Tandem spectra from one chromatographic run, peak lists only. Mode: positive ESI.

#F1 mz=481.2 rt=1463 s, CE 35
Weak [≤ 15 %]: 245.1 287.2 437.4
Medium [15–50 %]: 463.3
Strong [> 50 %]: 289.1

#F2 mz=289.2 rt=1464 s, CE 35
Weak [≤ 15 %]: 235.2
Medium [15–50 %]: 271.0
Strong [> 50 %]: 253.1

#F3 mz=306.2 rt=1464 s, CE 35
Weak [≤ 15 %]: 287.4
Strong [> 50 %]: 289.0

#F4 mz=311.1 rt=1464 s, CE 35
Weak [≤ 15 %]: 231.2
Medium [15–50 %]: 251.2
Strong [> 50 %]: 249.3 293.3

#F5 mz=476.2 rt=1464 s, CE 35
Weak [≤ 15 %]: 413.5 414.4 415.4 416.4 432.3 457.3 458.2 459.3 460.3
Strong [> 50 %]: 175.2 193.1

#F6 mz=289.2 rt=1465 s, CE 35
Weak [≤ 15 %]: 235.2 270.5
Medium [15–50 %]: 271.1
Strong [> 50 %]: 253.1

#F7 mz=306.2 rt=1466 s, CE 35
Strong [> 50 %]: 289.0

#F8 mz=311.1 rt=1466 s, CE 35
Weak [≤ 15 %]: 231.2
Medium [15–50 %]: 251.2
Strong [> 50 %]: 249.3 293.2

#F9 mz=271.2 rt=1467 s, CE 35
Weak [≤ 15 %]: 235.1
Strong [> 50 %]: 253.1

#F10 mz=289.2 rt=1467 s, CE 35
Weak [≤ 15 %]: 235.1 270.5
Medium [15–50 %]: 271.1
Strong [> 50 %]: 253.1

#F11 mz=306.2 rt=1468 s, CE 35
Strong [> 50 %]: 289.0

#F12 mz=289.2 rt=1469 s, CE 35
Weak [≤ 15 %]: 235.1
Medium [15–50 %]: 271.0
Strong [> 50 %]: 253.1

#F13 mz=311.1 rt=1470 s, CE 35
Weak [≤ 15 %]: 233.1 259.3 265.1 275.3 283.2 302.2
Medium [15–50 %]: 251.2
Strong [> 50 %]: 249.1 293.2

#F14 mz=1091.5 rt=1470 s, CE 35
Weak [≤ 15 %]: 495.4 591.5 629.1 646.7 742.5 766.2 767.9 787.4 867.7 879.5 993.5 1046.5 1048.0
Medium [15–50 %]: 331.2 407.0 472.1 539.7 599.3 658.0 770.5 782.2 782.9 829.2 852.7 912.5 923.3 929.8 945.4 971.3 989.2 1016.3
Strong [> 50 %]: 763.3 929.2 1047.4 1060.7 1073.2

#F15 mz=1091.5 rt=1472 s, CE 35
Medium [15–50 %]: 427.4 455.3 457.5 635.0 703.1 796.0 811.0 813.3 828.8 848.2 864.7 881.3 911.5 928.0 929.2 930.1 939.2 981.9 988.9 1023.6 1027.8 1046.1 1047.4 1048.3 1054.3 1055.2 1057.1 1058.1 1059.2 1060.5 1065.1 1080.0
Strong [> 50 %]: 1071.5 1072.3 1073.2 1074.4

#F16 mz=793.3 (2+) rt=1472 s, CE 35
Weak [≤ 15 %]: 329.2 468.3 525.2 640.2 703.3 727.2 749.4 1025.3 1174.8 1279.3 1321.3 1453.5
Medium [15–50 %]: 543.3
Strong [> 50 %]: 534.3 1043.3 1175.5

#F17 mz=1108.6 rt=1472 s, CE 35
Weak [≤ 15 %]: 793.1 913.8 960.9
Medium [15–50 %]: 339.9 394.6 577.1 699.3 727.9 751.5 801.4 856.0 860.8 881.3 942.5 1001.3 1060.4 1077.8 1079.0 1090.8
Strong [> 50 %]: 509.8 563.6 586.6 643.5 781.5 800.3 938.7 962.3 973.7 1062.3 1076.5

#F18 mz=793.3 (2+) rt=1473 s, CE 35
Weak [≤ 15 %]: 263.2 318.2 393.3 468.3 525.3 544.0 703.2 997.2 1176.3 1279.2 1453.4
Medium [15–50 %]: 534.9 543.2 1044.3
Strong [> 50 %]: 534.3 1043.3 1175.3

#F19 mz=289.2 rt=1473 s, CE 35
Weak [≤ 15 %]: 171.1 235.3 270.4
Strong [> 50 %]: 253.1 271.1

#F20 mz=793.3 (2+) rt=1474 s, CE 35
Weak [≤ 15 %]: 263.2 318.3 444.4 468.4 525.2 535.3 543.4 550.4 640.3 703.3 727.1 997.5 1045.4 1177.4 1321.3
Medium [15–50 %]: 1044.3 1175.3 1176.4
Strong [> 50 %]: 534.4 1043.3

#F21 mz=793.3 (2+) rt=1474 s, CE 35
Weak [≤ 15 %]: 279.1 318.2 444.3 468.2 525.2 543.3 640.3 703.3 727.5 1176.3 1279.3 1453.5
Medium [15–50 %]: 1044.3 1175.3
Strong [> 50 %]: 534.3 1043.3

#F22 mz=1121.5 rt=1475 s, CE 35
Weak [≤ 15 %]: 425.2 443.2 454.5 476.7 603.3 614.1 655.0 667.3 678.3 755.2 758.0 763.6 766.1 767.1 778.2 789.6 843.4 868.9 869.9 873.5 958.8 959.6 961.5 991.1 1015.7 1039.1 1089.3 1090.3 1098.8 1103.4 1108.6
Medium [15–50 %]: 878.1 890.1
Strong [> 50 %]: 989.9

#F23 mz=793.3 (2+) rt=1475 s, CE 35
Weak [≤ 15 %]: 393.4 444.5 468.2 525.1 526.2 550.6 640.5 703.2 703.9 727.6 1045.4 1280.4 1454.5
Medium [15–50 %]: 543.4 1175.4 1176.3
Strong [> 50 %]: 534.5 1043.3 1044.4

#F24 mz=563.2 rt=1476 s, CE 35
Weak [≤ 15 %]: 177.1 314.5
Medium [15–50 %]: 387.3
Strong [> 50 %]: 315.2

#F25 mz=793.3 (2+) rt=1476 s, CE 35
Weak [≤ 15 %]: 278.9 318.3 329.3 381.2 444.2 468.5 525.2 535.3 543.3 550.3 640.3 703.4 727.4 775.2 997.4 1045.5 1177.5 1279.3 1280.5 1321.4
Medium [15–50 %]: 1044.4 1175.3 1176.3
Strong [> 50 %]: 534.4 1043.4

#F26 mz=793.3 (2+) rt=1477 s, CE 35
Weak [≤ 15 %]: 444.4 468.2 525.2 543.4 550.2 613.3 640.2 703.4 727.2 761.2 775.2 1176.4 1279.3 1307.1 1321.5 1453.4
Medium [15–50 %]: 1044.4
Strong [> 50 %]: 534.3 1043.3 1175.3

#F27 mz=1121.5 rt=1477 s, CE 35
Weak [≤ 15 %]: 607.3 646.4 678.0 777.9 790.0 870.2 878.1 879.2 911.2 1089.1 1089.9 1091.5 1103.0 1103.6
Medium [15–50 %]: 890.1
Strong [> 50 %]: 990.1

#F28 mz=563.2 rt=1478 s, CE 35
Weak [≤ 15 %]: 177.0
Medium [15–50 %]: 387.2
Strong [> 50 %]: 315.1

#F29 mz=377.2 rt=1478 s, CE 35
Weak [≤ 15 %]: 135.1 206.8 315.4 333.2 341.3 345.2 358.5 368.1
Medium [15–50 %]: 153.1
Strong [> 50 %]: 359.1

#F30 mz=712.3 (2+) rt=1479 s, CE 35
Weak [≤ 15 %]: 279.0 312.2 363.1 423.1 462.9 550.3 554.4 555.3 646.5 689.4 694.1 833.2 835.4 836.5 863.5 883.4 967.5 977.4 1291.7
Medium [15–50 %]: 387.3 453.9 462.2 882.4 1013.4 1014.4
Strong [> 50 %]: 453.2 881.4

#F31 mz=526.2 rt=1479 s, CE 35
Strong [> 50 %]: 494.2

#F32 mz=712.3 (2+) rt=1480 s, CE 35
Weak [≤ 15 %]: 312.2 363.3 387.2 422.9 550.2 555.2 646.4 689.7 833.2 835.3 882.4 1014.5 1291.2 1292.2
Medium [15–50 %]: 462.2 881.4 1013.4
Strong [> 50 %]: 453.3

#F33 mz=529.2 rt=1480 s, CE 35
Strong [> 50 %]: 496.2 497.2

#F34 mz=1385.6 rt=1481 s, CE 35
Weak [≤ 15 %]: 845.0 885.9 970.4 1152.2 1220.4 1247.2 1307.8 1352.4
Medium [15–50 %]: 455.4 542.7 548.8 588.9 603.2 633.2 643.4 646.5 665.3 704.6 750.7 754.9 758.3 988.4 1006.5 1040.4 1047.3 1060.8 1067.3 1251.4 1253.4 1299.8 1302.2 1349.4 1350.3 1367.0
Strong [> 50 %]: 735.0 920.0

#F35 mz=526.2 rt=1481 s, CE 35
Strong [> 50 %]: 494.2

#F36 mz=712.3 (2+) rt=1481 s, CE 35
Weak [≤ 15 %]: 312.2 363.1 387.2 423.0 555.3 833.2 835.4 977.4 1291.4
Medium [15–50 %]: 462.2 1013.4
Strong [> 50 %]: 453.2 881.4

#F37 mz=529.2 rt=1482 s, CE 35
Strong [> 50 %]: 496.3 497.2

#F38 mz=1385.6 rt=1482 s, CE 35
Weak [≤ 15 %]: 809.3
Medium [15–50 %]: 530.3 1020.2
Strong [> 50 %]: 1329.9 1341.6

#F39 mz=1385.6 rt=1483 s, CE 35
Medium [15–50 %]: 393.6 440.9 454.6 455.5 473.3 500.9 543.6 566.6 795.0 796.7 823.3 826.8 955.0 973.0 974.1 975.5 987.6 988.9 1044.2 1052.4 1054.3 1057.1 1060.5 1106.7 1161.3 1179.5 1208.2 1222.3 1230.2 1254.6 1300.1 1332.5 1361.0
Strong [> 50 %]: 602.7 1253.0 1340.8

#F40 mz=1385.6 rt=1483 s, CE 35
Strong [> 50 %]: 858.2 1224.4 1268.3

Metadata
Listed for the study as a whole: Medicago truncatula, blank sample
Instrument: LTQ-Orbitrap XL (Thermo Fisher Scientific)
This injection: organism: Medicago truncatula; treatment: 15N-labeled; tissue: shoot; cultivar: Jemalong A17
Data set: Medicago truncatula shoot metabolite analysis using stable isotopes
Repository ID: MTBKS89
